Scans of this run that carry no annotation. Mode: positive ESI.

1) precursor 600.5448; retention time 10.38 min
133.086,"5"
151.101,"5"
161.084,"6"
179.098,"18"
197.112,"7"
207.097,"24"
225.112,"100"
226.114,"15"
281.184,"11"
299.199,"6"

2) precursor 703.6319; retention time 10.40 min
124.106,"3"
125.020,"4"
184.104,"100"
185.108,"6"
253.112,"5"
523.687,"3"
591.490,"7"
592.493,"3"
703.632,"38"

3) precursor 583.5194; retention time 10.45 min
179.097,"30"
189.090,"17"
197.113,"20"
207.099,"24"
211.097,"21"
225.113,"100"
226.119,"22"
264.312,"35"
265.315,"20"
580.660,"14"

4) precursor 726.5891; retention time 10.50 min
144.112,"27"
173.081,"25"
184.071,"37"
253.070,"68"
279.089,"100"
297.097,"25"
309.138,"25"
320.150,"29"
551.387,"25"
685.426,"34"

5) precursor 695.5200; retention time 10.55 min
209.079,"14"
253.071,"50"
256.132,"21"
274.145,"22"
292.156,"14"
302.138,"19"
320.149,"100"
321.150,"16"
376.210,"17"
394.223,"15"

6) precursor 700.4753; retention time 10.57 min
181.049,"19"
184.072,"45"
235.062,"17"
253.070,"83"
254.074,"14"
265.106,"11"
320.148,"33"
321.150,"21"
640.455,"14"
700.475,"100"

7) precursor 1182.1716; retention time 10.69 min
184.129,"3"
497.535,"3"
519.523,"27"
519.599,"5"
520.527,"16"
522.757,"100"
523.759,"28"
663.655,"6"
664.655,"4"
756.773,"3"

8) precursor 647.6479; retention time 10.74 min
83.107,"7"
150.112,"7"
253.148,"15"
307.201,"7"
323.390,"8"
380.842,"8"
481.018,"7"
535.490,"18"
536.492,"12"
647.647,"100"

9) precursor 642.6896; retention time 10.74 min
153.106,"18"
163.123,"34"
181.103,"96"
181.143,"25"
207.126,"24"
209.144,"44"
235.131,"46"
253.147,"100"
254.151,"27"
311.389,"22"

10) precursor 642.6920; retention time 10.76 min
163.124,"22"
181.107,"38"
191.127,"15"
209.147,"25"
225.140,"18"
235.132,"15"
236.137,"21"
253.149,"100"
254.156,"24"
271.163,"24"

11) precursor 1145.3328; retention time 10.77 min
184.125,"6"
479.569,"5"
480.699,"46"
481.696,"30"
482.679,"100"
483.682,"33"
484.688,"11"
663.655,"7"
782.808,"5"
1145.340,"6"

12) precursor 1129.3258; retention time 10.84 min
466.677,"100"
467.680,"37"
468.666,"13"
469.465,"6"
469.653,"6"
470.475,"5"
663.654,"10"
664.656,"8"
685.642,"15"
686.639,"6"

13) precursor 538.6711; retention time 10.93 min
180.124,"16"
253.310,"18"
264.309,"24"
282.322,"34"
283.323,"28"
493.480,"18"
520.660,"19"
536.481,"25"
536.689,"100"
538.669,"61"

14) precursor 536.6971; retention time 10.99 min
82.074,"14"
95.099,"19"
185.182,"12"
264.314,"57"
282.323,"100"
283.327,"23"
284.348,"19"
382.433,"13"
493.526,"13"
494.599,"15"

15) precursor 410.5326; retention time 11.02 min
109.118,"100"
111.079,"79"
111.104,"81"
137.158,"80"
147.147,"85"
184.102,"80"
200.209,"80"
284.217,"96"
295.306,"80"
369.181,"83"

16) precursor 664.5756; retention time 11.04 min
264.307,"21"
278.182,"22"
279.128,"32"
479.359,"15"
495.341,"24"
521.540,"32"
552.443,"25"
552.510,"20"
662.596,"27"
664.581,"100"

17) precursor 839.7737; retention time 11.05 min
184.100,"100"
235.130,"18"
279.128,"36"
297.143,"56"
323.164,"21"
362.218,"33"
409.277,"28"
656.700,"17"
781.709,"23"
837.677,"18"

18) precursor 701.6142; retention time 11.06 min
184.101,"77"
227.235,"22"
253.109,"20"
264.307,"58"
265.316,"16"
490.571,"18"
522.674,"20"
563.595,"18"
603.619,"18"
701.614,"100"

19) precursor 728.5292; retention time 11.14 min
184.073,"49"
207.102,"22"
235.095,"34"
261.075,"21"
279.086,"100"
280.088,"58"
290.136,"29"
297.097,"62"
336.144,"33"
353.160,"62"

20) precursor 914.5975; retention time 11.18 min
378.187,"20"
418.190,"17"
419.192,"12"
494.557,"22"
522.592,"20"
549.316,"13"
601.524,"13"
780.554,"12"
912.745,"11"
914.593,"100"

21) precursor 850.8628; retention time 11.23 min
184.115,"25"
265.312,"20"
374.246,"20"
523.711,"29"
549.610,"21"
686.791,"27"
780.727,"26"
846.802,"39"
848.826,"20"
850.867,"100"

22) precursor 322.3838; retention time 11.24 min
83.088,"11"
110.083,"17"
111.091,"16"
133.108,"11"
165.129,"11"
166.157,"11"
195.131,"11"
230.187,"11"
240.191,"13"
322.383,"100"

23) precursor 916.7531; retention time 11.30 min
86.109,"20"
378.254,"39"
379.256,"21"
438.279,"25"
441.253,"26"
522.677,"45"
912.773,"23"
913.905,"24"
914.733,"61"
916.747,"100"

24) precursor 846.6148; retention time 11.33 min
184.072,"100"
298.099,"19"
466.533,"18"
494.562,"29"
522.591,"22"
523.595,"15"
842.642,"14"
844.658,"16"
844.776,"15"
846.610,"51"

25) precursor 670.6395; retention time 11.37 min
163.104,"24"
181.083,"28"
181.113,"21"
189.089,"16"
226.114,"16"
253.114,"100"
254.113,"18"
309.186,"32"
310.187,"22"
383.271,"24"

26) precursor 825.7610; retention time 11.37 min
184.104,"35"
264.313,"100"
265.317,"26"
295.172,"28"
334.222,"48"
352.235,"47"
374.222,"27"
630.725,"70"
648.738,"54"
810.818,"27"

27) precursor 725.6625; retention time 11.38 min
101.087,"54"
215.111,"30"
233.124,"27"
251.133,"38"
279.135,"45"
294.185,"100"
295.184,"27"
297.151,"39"
722.785,"29"
723.791,"28"

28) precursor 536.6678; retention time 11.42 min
135.138,"6"
212.215,"4"
256.307,"7"
264.312,"14"
282.330,"20"
284.342,"9"
285.350,"5"
286.358,"4"
534.661,"4"
536.667,"100"

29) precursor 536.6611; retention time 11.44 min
95.101,"6"
101.090,"5"
264.311,"10"
282.323,"8"
284.339,"12"
285.339,"5"
286.355,"7"
369.396,"4"
520.666,"5"
536.661,"100"

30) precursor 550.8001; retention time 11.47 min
193.148,"12"
222.158,"13"
464.663,"16"
482.690,"16"
492.699,"15"
507.850,"12"
532.717,"20"
534.732,"42"
548.783,"17"
550.806,"100"

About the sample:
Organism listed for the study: Pseudomonas aeruginosa group
MS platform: maXis
Setting: pH 7
Material: sputum culture in artificial CF medium
Data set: WinCF pH Experiments
